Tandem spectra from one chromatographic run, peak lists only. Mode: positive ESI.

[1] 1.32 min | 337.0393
112.9911=5; 131.0014=100; 149.0123=41; 151.0077=67;
167.0221=7; 169.0183=21; 244.9940=47; 263.0052=43;
281.0161=5; 337.0429=4

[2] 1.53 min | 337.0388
112.9904=5; 131.0013=100; 132.0049=4; 149.0117=49;
151.0079=69; 167.0229=10; 169.0179=26; 244.9943=53;
263.0049=49; 281.0145=5

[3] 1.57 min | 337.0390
98.9749=4; 112.9909=5; 131.0010=100; 149.0118=44;
151.0075=67; 167.0238=10; 169.0184=24; 244.9947=50;
263.0054=45; 281.0163=4

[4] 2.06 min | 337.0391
112.9906=6; 131.0013=100; 149.0119=45; 151.0076=75;
167.0223=10; 169.0181=25; 244.9941=47; 263.0048=47

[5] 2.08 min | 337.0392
112.9900=5; 131.0014=100; 149.0120=53; 151.0076=76;
167.0223=10; 169.0180=25; 244.9941=49; 263.0046=57;
281.0164=4

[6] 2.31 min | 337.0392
131.0013=100; 132.0049=5; 149.0119=46; 151.0077=59;
167.0220=12; 169.0181=24; 244.9940=48; 263.0051=47

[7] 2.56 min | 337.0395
112.9909=6; 131.0015=100; 149.0121=52; 151.0078=69;
167.0225=14; 169.0183=24; 244.9942=51; 263.0052=55;
281.0152=4; 337.0417=5

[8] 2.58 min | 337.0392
112.9910=7; 131.0016=100; 149.0118=47; 151.0077=66;
167.0221=11; 169.0185=30; 244.9945=44; 263.0052=47;
281.0164=5

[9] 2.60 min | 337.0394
131.0013=100; 149.0120=45; 151.0077=68; 167.0228=8;
169.0187=26; 244.9947=43; 263.0050=44; 281.0156=5;
337.0408=5

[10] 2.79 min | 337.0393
131.0017=100; 149.0119=50; 151.0081=65; 167.0239=10;
169.0181=30; 244.9942=48; 263.0051=45

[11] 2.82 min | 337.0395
131.0015=100; 149.0123=52; 151.0079=79; 167.0233=11;
169.0186=27; 244.9944=54; 263.0052=55; 281.0146=5;
337.0426=6

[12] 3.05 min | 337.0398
131.0014=100; 149.0123=50; 151.0078=70; 167.0227=8;
169.0182=25; 244.9942=52; 263.0053=50; 281.0159=4

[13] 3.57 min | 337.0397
131.0015=100; 149.0125=51; 151.0079=71; 167.0233=11;
169.0183=26; 244.9945=48; 263.0054=48

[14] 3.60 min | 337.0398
131.0015=100; 132.0050=4; 149.0122=45; 151.0078=61;
167.0229=10; 169.0183=26; 244.9947=47; 263.0050=45;
281.0157=6; 337.0434=5

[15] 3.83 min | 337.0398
131.0015=100; 149.0123=50; 151.0077=66; 167.0227=9;
169.0183=26; 223.0486=5; 244.9948=42; 263.0055=51

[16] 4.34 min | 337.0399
112.9911=5; 131.0014=100; 149.0121=52; 151.0077=70;
167.0234=11; 169.0191=26; 244.9945=52; 263.0052=52

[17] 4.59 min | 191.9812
69.9615=9; 70.9576=10; 71.9401=100; 72.9372=27;
72.9584=7; 89.9412=7; 97.9561=22; 99.9351=31;
99.9717=16; 100.9430=12; 101.9505=17; 102.9474=9;
107.0494=20; 115.9664=80; 116.9648=17; 117.9460=27;
118.9424=7; 118.9659=11; 127.9670=12; 133.9771=14;
135.0441=19; 135.9580=8; 143.9615=7; 145.9773=36;
149.9451=18; 163.9879=56; 164.9854=12; 191.9825=12

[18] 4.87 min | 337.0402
112.9902=4; 131.0018=100; 149.0126=49; 151.0079=72;
167.0233=10; 169.0184=30; 244.9944=56; 263.0058=57;
281.0141=5

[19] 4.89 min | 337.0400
131.0016=100; 132.0062=4; 149.0121=48; 151.0081=66;
167.0235=10; 169.0190=27; 244.9948=50; 263.0054=48;
281.0158=6; 337.0409=5

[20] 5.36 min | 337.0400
112.9905=5; 131.0017=100; 149.0125=45; 151.0082=63;
167.0229=8; 169.0190=25; 244.9944=42; 263.0054=49;
281.0167=5

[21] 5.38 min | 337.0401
112.9914=5; 131.0017=100; 149.0122=45; 151.0080=69;
167.0222=9; 169.0178=28; 244.9945=46; 263.0049=46;
281.0183=5; 337.0397=4

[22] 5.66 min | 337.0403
112.9914=4; 131.0016=100; 149.0124=55; 151.0079=68;
167.0230=11; 169.0187=28; 244.9947=49; 263.0054=48

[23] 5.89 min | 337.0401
112.9916=5; 131.0016=100; 149.0123=45; 151.0082=65;
167.0234=11; 169.0188=23; 244.9952=42; 263.0054=44

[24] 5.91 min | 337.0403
131.0017=100; 149.0123=50; 151.0082=62; 167.0230=10;
169.0186=26; 244.9948=51; 263.0051=48; 281.0173=5

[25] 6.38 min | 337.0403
112.9908=6; 131.0018=100; 132.0051=5; 149.0126=52;
151.0082=75; 167.0239=8; 169.0188=28; 244.9946=53;
263.0053=53; 281.0152=6; 337.0422=5

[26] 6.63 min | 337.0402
131.0016=100; 149.0123=48; 151.0079=65; 167.0227=11;
169.0183=27; 244.9943=48; 263.0052=54; 281.0168=7;
337.0406=4

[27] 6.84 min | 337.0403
131.0018=100; 149.0124=42; 151.0080=65; 167.0234=10;
169.0185=23; 244.9947=47; 263.0057=44; 281.0167=5

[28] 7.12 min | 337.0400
112.9912=6; 131.0019=100; 149.0126=50; 151.0084=66;
167.0234=9; 169.0193=23; 244.9949=48; 263.0057=48;
281.0161=4

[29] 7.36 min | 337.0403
112.9919=4; 131.0020=100; 149.0127=47; 151.0083=61;
167.0235=10; 169.0189=23; 244.9950=49; 263.0060=42;
281.0156=5

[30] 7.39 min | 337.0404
112.9916=5; 131.0017=100; 149.0123=50; 151.0079=63;
167.0235=9; 169.0190=24; 244.9945=49; 263.0055=45;
281.0158=5; 337.0424=5

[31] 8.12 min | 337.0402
131.0016=100; 149.0121=48; 151.0081=68; 167.0233=8;
169.0188=24; 244.9953=44; 263.0051=50; 281.0170=5

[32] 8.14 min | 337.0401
131.0018=100; 149.0125=46; 151.0081=59; 167.0238=10;
169.0185=25; 244.9949=43; 263.0055=47; 281.0166=4

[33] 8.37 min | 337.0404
112.9913=4; 131.0016=100; 149.0120=51; 151.0078=70;
167.0228=10; 169.0184=24; 244.9951=49; 263.0052=48;
281.0158=5; 337.0417=5

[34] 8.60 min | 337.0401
112.9914=5; 131.0019=100; 149.0124=47; 151.0082=70;
167.0232=13; 169.0188=23; 223.0498=5; 244.9950=55;
263.0054=48; 281.0172=5

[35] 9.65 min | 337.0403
112.9911=5; 131.0017=100; 149.0122=46; 151.0080=64;
167.0231=12; 169.0184=28; 244.9944=52; 263.0053=54

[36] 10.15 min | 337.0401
131.0017=100; 149.0125=54; 151.0081=72; 167.0229=10;
169.0188=21; 244.9948=55; 263.0052=51; 337.0428=4

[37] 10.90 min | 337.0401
112.9917=4; 131.0016=100; 149.0123=43; 151.0080=67;
167.0228=6; 169.0184=22; 244.9950=49; 263.0052=45;
281.0159=4

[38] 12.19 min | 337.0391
112.9909=5; 131.0013=100; 132.0046=4; 149.0120=47;
151.0074=70; 167.0223=8; 169.0182=27; 244.9945=51;
263.0054=52

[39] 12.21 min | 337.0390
112.9908=4; 131.0015=100; 149.0124=48; 151.0076=64;
167.0228=10; 169.0184=23; 244.9944=48; 263.0050=47

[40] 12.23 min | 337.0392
112.9906=5; 131.0015=100; 149.0119=46; 151.0077=65;
167.0226=9; 169.0183=26; 244.9941=56; 263.0054=45

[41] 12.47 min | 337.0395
112.9912=4; 131.0016=100; 149.0118=44; 151.0079=66;
167.0232=9; 169.0185=23; 244.9948=51; 263.0051=47;
281.0157=4

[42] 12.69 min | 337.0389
112.9906=5; 131.0014=100; 149.0119=49; 151.0078=63;
167.0220=10; 169.0187=20; 244.9943=46; 263.0045=48

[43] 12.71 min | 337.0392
112.9910=7; 131.0012=100; 149.0119=46; 151.0072=71;
167.0224=8; 169.0181=23; 244.9943=46; 263.0049=42

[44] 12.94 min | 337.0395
112.9912=5; 131.0014=100; 149.0118=41; 151.0076=66;
167.0222=8; 169.0182=21; 244.9947=49; 263.0059=45;
337.0443=4

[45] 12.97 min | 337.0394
131.0015=100; 132.0042=4; 149.0121=50; 151.0078=70;
167.0220=8; 169.0187=27; 244.9948=60; 263.0054=50;
281.0158=5; 337.0423=5

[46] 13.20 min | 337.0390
131.0013=100; 149.0117=40; 151.0076=60; 167.0219=8;
169.0182=21; 244.9941=50; 263.0045=52

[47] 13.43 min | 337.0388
112.9910=4; 131.0012=100; 149.0118=41; 151.0074=64;
167.0215=7; 169.0178=22; 244.9940=47; 263.0045=43

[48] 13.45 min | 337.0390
131.0012=100; 149.0118=50; 151.0076=67; 167.0225=12;
169.0178=23; 244.9936=55; 263.0050=51

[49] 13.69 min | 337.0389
131.0011=100; 149.0118=43; 151.0072=66; 167.0226=8;
169.0182=27; 244.9943=46; 263.0046=41

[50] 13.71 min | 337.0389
131.0011=100; 149.0113=42; 151.0072=68; 167.0220=8;
169.0183=26; 244.9942=53; 263.0047=49; 337.0419=6

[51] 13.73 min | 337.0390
131.0008=100; 149.0119=41; 151.0074=60; 167.0216=8;
169.0179=21; 244.9942=48; 263.0050=42; 337.0422=4

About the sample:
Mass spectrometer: impact
This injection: run type: blank
Data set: Burkholderia trimethoprim LB
